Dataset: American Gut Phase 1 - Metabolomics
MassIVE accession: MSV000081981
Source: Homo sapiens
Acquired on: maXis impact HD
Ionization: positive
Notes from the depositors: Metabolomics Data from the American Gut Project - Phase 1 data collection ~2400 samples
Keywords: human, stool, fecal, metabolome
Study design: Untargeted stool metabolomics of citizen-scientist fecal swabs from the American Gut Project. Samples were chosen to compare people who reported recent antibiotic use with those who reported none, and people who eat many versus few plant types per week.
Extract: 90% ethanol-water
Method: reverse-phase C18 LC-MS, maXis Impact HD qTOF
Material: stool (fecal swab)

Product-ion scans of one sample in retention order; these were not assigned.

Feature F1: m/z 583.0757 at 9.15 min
strong (>30%): 580.3867 580.8898 581.3862
medium (5-30%): 117.0931 156.9641 157.1028 175.1316 247.8343 253.0259 264.2674 275.1732 311.2934 325.2155 344.2927 435.3927 558.0099 562.5198 581.5471

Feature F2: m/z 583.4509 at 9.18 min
strong (>30%): 581.4418 583.4571
medium (5-30%): 117.0930 133.0974 175.1290 377.1469 558.0148 580.3862 581.2862 581.3600 581.5531
weak (<5%): 135.0997 186.1230 244.8878 326.2682 335.3436 566.6205 580.5206

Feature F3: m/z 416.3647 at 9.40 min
strong (>30%): 151.0752 416.3641
medium (5-30%): 119.0876 123.0803 150.0664 152.0803 176.0816 177.0894 191.1086 414.3008 414.3713
weak (<5%): 122.0723 138.0741 163.0739 205.1241

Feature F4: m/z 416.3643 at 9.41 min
strong (>30%): 151.0754 191.1071 416.3648
medium (5-30%): 150.0689 152.0793 177.0913
weak (<5%): 158.0734 163.1120 164.0829 192.1130 205.1180 397.3447 414.3770

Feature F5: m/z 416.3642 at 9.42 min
strong (>30%): 151.0757 416.3647
medium (5-30%): 150.0680 152.0785 191.1055
weak (<5%): 123.0800 135.0822 177.0888 178.0944 205.1239 219.1354 414.3730

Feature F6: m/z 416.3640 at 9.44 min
strong (>30%): 151.0755 416.3652
medium (5-30%): 150.0681 152.0787 177.0912 191.1061 205.1205 414.3763
weak (<5%): 119.0829 123.0810 138.0674 192.1086 202.1296 206.1263

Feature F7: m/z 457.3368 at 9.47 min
strong (>30%): 457.3432
medium (5-30%): 109.0993 151.0762 224.0975 277.1041 288.0534 289.1586 318.3150 339.2518 353.1877 408.2907 411.1067 411.2801 441.3387 455.4427
weak (<5%): 307.3100 454.3584

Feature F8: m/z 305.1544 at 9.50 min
strong (>30%): 305.1581
medium (5-30%): 115.0743 128.0557 171.0782 291.8929 303.1136 303.1967

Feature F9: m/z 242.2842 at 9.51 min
strong (>30%): 242.2842
medium (5-30%): 85.1027

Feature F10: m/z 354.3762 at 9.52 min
strong (>30%): 81.0700 97.0641 111.1139 117.0685 133.1020 134.0869 162.1495 175.1447 209.1322 212.0996 240.1332 245.1440 276.1980 286.9529 295.2640 336.3531 352.3008 352.3567

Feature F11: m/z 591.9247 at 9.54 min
strong (>30%): 89.0593 126.1264 149.1292 199.1483 227.1932 240.2523 255.2325 281.0513 283.2667 335.1753 340.2729 352.2508 377.2442 447.8343 456.3030 556.7085 577.5175 584.7181

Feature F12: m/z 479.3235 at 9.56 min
strong (>30%): 98.9829 479.3185
medium (5-30%): 116.9967 133.0981 135.1736 228.2271 267.1418 267.1723 435.3608 453.3475 477.2529
weak (<5%): 124.9382 219.1323 230.2380 436.2565 476.2522 477.3298 477.3868

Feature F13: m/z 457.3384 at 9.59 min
strong (>30%): 457.3450
medium (5-30%): 100.9884 165.0585 193.0565 209.1148 273.2608 283.2061 455.3533
weak (<5%): 308.2057 372.3448 381.1316 383.4599 444.9737 455.4615

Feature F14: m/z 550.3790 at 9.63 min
strong (>30%): 550.3782
medium (5-30%): 81.0282 95.0853 115.0745 117.0914 121.0910 124.9380 147.1160 250.2486 265.2327 331.2298 460.7598 479.3508 485.3848 501.6654 510.5889 548.0479 548.5636

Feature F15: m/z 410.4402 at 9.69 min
strong (>30%): 410.4375
medium (5-30%): 83.0875 88.0746 105.0684 125.1378 149.1340 161.1327 175.1132 175.1515 200.1920 205.1952 242.2553 255.2098 256.2274 338.2789 368.9544 408.3654 408.4444

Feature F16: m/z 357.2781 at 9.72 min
strong (>30%): 357.2732
medium (5-30%): 95.0855 109.0994 119.0842 125.0933 135.1195 147.1187 149.1049 163.1166 164.1154 209.1570 244.1892 262.1808 265.2466 321.0052 339.2841 339.3491 355.2408

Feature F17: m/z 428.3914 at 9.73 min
strong (>30%): 165.0900 428.3907
medium (5-30%): 85.1018 122.0685 137.0916 149.0969 159.0834 163.1102 164.0823 166.0946 177.0868 191.1074 205.1198 229.1625 303.2329 317.2423 402.3423 412.3796

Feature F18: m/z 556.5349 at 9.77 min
strong (>30%): 520.5110 538.5189 553.8440 554.4178 554.4546 556.5291
medium (5-30%): 98.9800 109.0976 133.0875 209.2129 227.2041 241.2001 266.2812 270.2816 473.3975 476.2725 495.5011 553.3525

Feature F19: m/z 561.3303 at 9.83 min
strong (>30%): 559.3888 561.3242
medium (5-30%): 101.0617 103.0784 108.0888 124.0910 177.1440 213.1033 279.2328 321.3148 515.3297 516.3216 556.6324 559.5237 559.7014
weak (<5%): 229.1889 282.2833 556.0282

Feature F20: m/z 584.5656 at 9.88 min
strong (>30%): 298.3050 524.5095 566.5502 567.5548 584.5668
medium (5-30%): 95.0868 121.1047 153.0792 198.0221 240.2683 280.2951 281.3123 337.2440 359.8168 507.4885 548.5365 582.2775 582.4959

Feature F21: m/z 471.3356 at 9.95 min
strong (>30%): 231.9902 239.1473 295.1619 387.2675 425.3347 430.4008 468.5565
medium (5-30%): 162.1318 209.0285 223.1161 364.0510 431.4186 469.3226 469.4409

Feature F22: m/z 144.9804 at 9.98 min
strong (>30%): 121.9654 144.9820
medium (5-30%): 131.9622
weak (<5%): 117.9779 122.9609

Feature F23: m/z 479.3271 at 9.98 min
strong (>30%): 479.3227
medium (5-30%): 98.9829 124.9331 140.0891 212.2401 234.2717 311.1385 335.2330 382.8845 427.4438 435.3419 476.2975 477.4081
weak (<5%): 335.1466 393.1877 421.1864

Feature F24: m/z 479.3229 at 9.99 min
strong (>30%): 479.3235
medium (5-30%): 87.0449 98.9825 124.9422 212.2409 238.2133 340.3092 435.3562 437.3819 459.3231 477.0547 477.2875 477.4076

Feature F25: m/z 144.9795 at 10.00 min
strong (>30%): 121.9657
medium (5-30%): 131.9597 132.9584 144.9811
weak (<5%): 123.9645

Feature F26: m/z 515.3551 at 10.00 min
strong (>30%): 515.3590
medium (5-30%): 101.0716 239.1495 407.1657 411.2698 423.5164 479.3135 512.5056 513.2908 513.4203
weak (<5%): 340.4163 404.0626 452.3069 469.3208 496.3584 510.1480 512.4347 513.5189

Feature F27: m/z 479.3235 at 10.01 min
strong (>30%): 479.3235
medium (5-30%): 98.9849 124.9435 250.1129 267.1705 311.1311 329.1381 431.3539 431.6977 435.3463 461.2719 477.3152
weak (<5%): 182.0809 287.1863 363.3820 431.3047

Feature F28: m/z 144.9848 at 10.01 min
strong (>30%): 121.9657
medium (5-30%): 131.9617 144.9812
weak (<5%): 76.0747 122.9679

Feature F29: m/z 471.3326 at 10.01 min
strong (>30%): 471.3269
medium (5-30%): 163.1572 195.1375 198.9562 272.2362 348.3402 371.3522 375.2041 380.2163 409.1750 430.3991 431.4024 469.2133 469.4224

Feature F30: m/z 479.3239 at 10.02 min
strong (>30%): 98.9831 479.3204
medium (5-30%): 124.8893 124.9398 169.1581 227.1220 227.2005 267.1648 271.0424 283.2648 311.1365 403.2531 476.2946 476.4661 476.8193 477.2642 477.2996 477.4903

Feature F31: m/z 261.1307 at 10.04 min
strong (>30%): 261.1302
medium (5-30%): 90.9759 259.2889

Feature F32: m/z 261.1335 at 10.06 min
strong (>30%): 86.1054 90.9769

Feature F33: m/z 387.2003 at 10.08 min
strong (>30%): 387.1993
medium (5-30%): 80.9478 225.2114 283.1774 341.1985 342.9457 372.1709 385.2533 385.3646
weak (<5%): 179.1754 275.2832 383.2617

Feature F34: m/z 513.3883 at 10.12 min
strong (>30%): 513.3892
medium (5-30%): 99.0812 133.0216 147.0374 177.1133 510.3972 511.3510
weak (<5%): 128.0694 133.0827 180.1153 247.1303 283.1627 311.2691 327.1403 393.2938 469.3242 469.9937 496.4520

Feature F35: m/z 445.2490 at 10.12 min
strong (>30%): 147.1180 399.2320 443.2964 443.3342
medium (5-30%): 191.1073 225.0431 227.7955 341.2410 400.2360 427.3563 429.0915 438.9705 441.3383 443.2250 443.4411

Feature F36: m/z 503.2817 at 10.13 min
strong (>30%): 503.2888
medium (5-30%): 105.0684 121.0625 131.0848 244.0785 280.1226 293.0708 321.0827 457.2715 500.3904 500.9886 501.3367 501.3626
weak (<5%): 190.8970 457.2291 462.2372

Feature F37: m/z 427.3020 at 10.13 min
strong (>30%): 427.3031
medium (5-30%): 162.9926 165.0890 190.1005 336.3297 356.9435 425.2558 425.2954

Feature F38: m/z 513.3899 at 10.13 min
strong (>30%): 513.3904
medium (5-30%): 100.0898 142.9376 147.0354 274.1472 311.2964 327.1775 466.3718 469.2887 493.5045 505.2943 510.3567 511.3930 511.4279
weak (<5%): 178.1068 470.3279 473.0482 497.2805

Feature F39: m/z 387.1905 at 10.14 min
strong (>30%): 341.1733 385.2501 385.2899 385.3656
medium (5-30%): 140.0410 181.9834 272.9640 291.0199 330.1547 371.2295 385.1841

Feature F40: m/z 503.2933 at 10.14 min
strong (>30%): 85.1007 148.0712 171.0590 200.2052 280.2115 305.2526 358.1622 370.3386 415.2135 442.9598 456.4389 457.2801 473.2640 500.3728 500.5349 501.2496 501.2821 501.3709

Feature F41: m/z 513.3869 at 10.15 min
strong (>30%): 513.3851
medium (5-30%): 80.9373 99.0819 132.0677 133.0058 144.1129 147.0390 199.1112 203.1171 369.2435 411.3262 456.3994 467.3527 493.4102 510.4084 510.5967 511.2710 511.4588

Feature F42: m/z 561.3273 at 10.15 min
strong (>30%): 559.3804 561.3209
medium (5-30%): 310.3065 515.3155 520.7598 558.3232 558.3999 558.5026 559.5150
weak (<5%): 123.1176 124.9320 212.9900 243.2081 256.2302 327.3423 399.2400 479.4229 541.4050

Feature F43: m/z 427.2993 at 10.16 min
strong (>30%): 427.3030
medium (5-30%): 90.9745 165.0898 198.0897 205.1197 422.4123
weak (<5%): 424.3118 424.4848

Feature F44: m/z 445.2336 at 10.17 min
strong (>30%): 445.2399
medium (5-30%): 142.1362 242.2576 329.2081 341.1996 353.2332 399.2349 426.9816 443.2773 443.3123 443.3399
weak (<5%): 89.0588 191.0952 400.2193 443.2375

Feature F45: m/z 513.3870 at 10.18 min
strong (>30%): 513.3904
medium (5-30%): 133.0221 147.0361 169.0998 256.2607 268.2650 284.1826 330.7460 369.2148 380.3264 392.3220 425.3384 466.3938 493.5234 510.3933 511.7684 511.8523
weak (<5%): 239.1445

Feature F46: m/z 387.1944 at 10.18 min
strong (>30%): 387.1974
medium (5-30%): 173.1347 303.0420 341.1945 346.9750 385.2159 385.2525 385.2966
weak (<5%): 297.3239

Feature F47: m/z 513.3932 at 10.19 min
strong (>30%): 513.3877
medium (5-30%): 87.0553 131.0723 133.0232 256.2621 475.0072 510.2610 510.4124
weak (<5%): 119.0102 147.0307 208.2020 257.2682 446.5085 465.3773 466.3836 472.7958 510.8110 511.2221

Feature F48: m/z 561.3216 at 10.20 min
strong (>30%): 559.3839 561.3276
medium (5-30%): 230.0730 292.1587 431.7041 457.2849 515.3221 516.3295 558.3586 559.4576 559.5139
weak (<5%): 135.1076 173.1338 179.1068 199.1120 238.2931 458.2844 558.4542

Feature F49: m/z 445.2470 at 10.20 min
strong (>30%): 445.2419
medium (5-30%): 399.2359 443.2943 443.3332
weak (<5%): 234.1007 364.7866 375.2603 400.2367 443.2218 443.4107

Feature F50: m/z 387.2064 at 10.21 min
strong (>30%): 341.2001 385.1732 385.2605
medium (5-30%): 123.1141 177.1679 212.1342 213.0911 221.1364 300.1727 329.1544 341.1672 342.1916 343.9549 368.3793 385.3156 385.3605

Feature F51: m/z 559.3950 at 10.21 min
strong (>30%): 85.0943 87.0441 88.0469 115.1070 177.1065 203.1837 245.2213 458.2876 473.2743 474.3744 502.5282 515.2654 515.3132 517.3377 536.3762 556.4117 557.3690 557.4290

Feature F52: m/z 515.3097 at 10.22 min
strong (>30%): 513.3863
medium (5-30%): 104.9936 119.0115 126.1183 133.0872 163.1500 205.1137 253.1019 257.2603 261.1839 276.1590 327.0195 351.2094 472.8028 495.0385 512.4607 513.2585 513.5061

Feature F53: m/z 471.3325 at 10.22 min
strong (>30%): 471.3300
medium (5-30%): 85.0957 289.1776 401.0807 468.5602 469.3517
weak (<5%): 430.3026 469.2035

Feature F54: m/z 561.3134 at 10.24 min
strong (>30%): 559.3807
medium (5-30%): 88.0472 112.1173 147.1020 469.3057 515.3371 516.2360 558.3771 559.1461 559.4683 559.5352 559.7918
weak (<5%): 254.2497 326.2079 327.3065 457.2833 494.9746 558.4143

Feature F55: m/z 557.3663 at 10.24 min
strong (>30%): 87.0443 457.2803 475.3148 515.3220 554.3625 554.4246
medium (5-30%): 86.1038 246.2263 259.1831 270.2501 468.9189 516.3336 519.4117 539.4155 540.3508 540.5202 553.8497 557.3631

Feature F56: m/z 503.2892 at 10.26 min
strong (>30%): 197.1122 266.2719 457.2755 501.3471 501.3851
medium (5-30%): 142.9377 336.1788 337.0854 339.1515 398.3691 400.2289 444.3495 458.2821 463.9825

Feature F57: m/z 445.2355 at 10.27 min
strong (>30%): 445.2386
medium (5-30%): 399.2397 442.7836 443.2308 443.2879 443.3300
weak (<5%): 241.1630 400.2296 425.3679 442.2838 442.3861

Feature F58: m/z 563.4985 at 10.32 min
strong (>30%): 561.3261
medium (5-30%): 109.1037 137.1077 143.1045 245.2225 246.2326 263.2346 264.2343 268.3010 282.2748 283.1859 310.3064 311.3084 331.2200 545.4910 560.4010 560.5228 561.4013

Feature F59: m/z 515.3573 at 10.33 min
strong (>30%): 515.3546
medium (5-30%): 311.1062 469.3152 513.3870
weak (<5%): 246.1517 256.2713 280.2290 467.3585 470.3236 513.5203

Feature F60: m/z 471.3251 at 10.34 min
strong (>30%): 471.3317
medium (5-30%): 131.0856 133.0653 249.1131 304.8255 410.1485 412.2226 469.3918
weak (<5%): 468.4194 468.5293 469.4398

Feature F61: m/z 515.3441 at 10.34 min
strong (>30%): 151.1455 177.1097 211.1268 221.1420 257.0981 285.8134 325.1839 411.2892 429.2022 467.3555 499.3417 512.2721 512.5023 513.2382 513.2990 513.3341 513.4837

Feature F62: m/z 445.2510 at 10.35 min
strong (>30%): 399.2396 443.2972
medium (5-30%): 139.0833 215.0479 254.1907 297.2565 400.2130 427.3521

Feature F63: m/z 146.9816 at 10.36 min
strong (>30%): 123.9635
medium (5-30%): 118.9704 133.9614 146.9791

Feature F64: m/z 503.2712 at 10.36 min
strong (>30%): 295.1811 311.1790 399.2328 437.1863 438.9786 446.2402 457.2827 499.9756 501.1912 501.3282 501.3773
medium (5-30%): 164.0738 438.2412 458.2716 497.1126 501.4831

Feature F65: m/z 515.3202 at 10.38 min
strong (>30%): 177.1132 180.1138 344.3138 377.1703 411.2664 416.9017 427.2562 444.9731 455.3615 494.9733 496.4105 512.3505 512.5076 513.2716 513.3438 513.5036

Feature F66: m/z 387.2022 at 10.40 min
strong (>30%): 387.1987
medium (5-30%): 118.0328 197.9822 283.1564 295.1955 341.1931 385.2129 385.2527 385.2852
weak (<5%): 82.9452 109.1011 253.1985 346.4308 352.6927

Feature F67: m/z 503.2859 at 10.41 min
strong (>30%): 503.2855
medium (5-30%): 457.2648 458.9820 501.3345 501.3657
weak (<5%): 97.0992 172.9817 229.1483 307.2611 319.8066 333.0270 420.3606 437.2408 459.2886 500.1547

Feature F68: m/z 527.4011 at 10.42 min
strong (>30%): 161.0543 525.2833 527.4077
medium (5-30%): 187.0351 204.1829 227.1916 263.2111 393.2030 399.2488 437.4464 442.9941 489.7410 524.2595 524.4207 524.5895 525.2201 525.3840

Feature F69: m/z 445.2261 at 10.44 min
strong (>30%): 400.2322 443.3017 443.3345
medium (5-30%): 177.0312 277.0648 283.1489 301.1818 312.2807 391.7072 399.2464 400.3160 441.4407

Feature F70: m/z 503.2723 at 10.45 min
strong (>30%): 457.2854 459.2363 485.3518 501.1664 501.3441
medium (5-30%): 457.2191 458.2775

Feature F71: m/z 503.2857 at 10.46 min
strong (>30%): 503.2829
medium (5-30%): 319.1505 416.2277 450.4459 457.2760 458.2827 500.3630 501.3475 501.4013
weak (<5%): 289.1852 375.1585 399.2430 419.9823 437.2101 443.2260 458.2208 497.8345 501.5580

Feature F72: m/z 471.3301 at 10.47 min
strong (>30%): 471.3302
medium (5-30%): 89.0577 282.0953 469.3230 469.3744
weak (<5%): 457.2961 469.5484

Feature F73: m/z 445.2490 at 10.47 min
strong (>30%): 399.2535 400.2384 443.2987 443.3255
medium (5-30%): 133.0990 140.0416 255.1571 307.2993 341.2005 433.1566 442.8186 443.3937

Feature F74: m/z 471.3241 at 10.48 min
strong (>30%): 471.3267
medium (5-30%): 468.5444 469.2206
weak (<5%): 123.1163 175.1488 178.0725 241.2213 315.1875 430.7601 454.3116 459.8143 468.4761 468.9846 469.1791 469.2877 469.3211
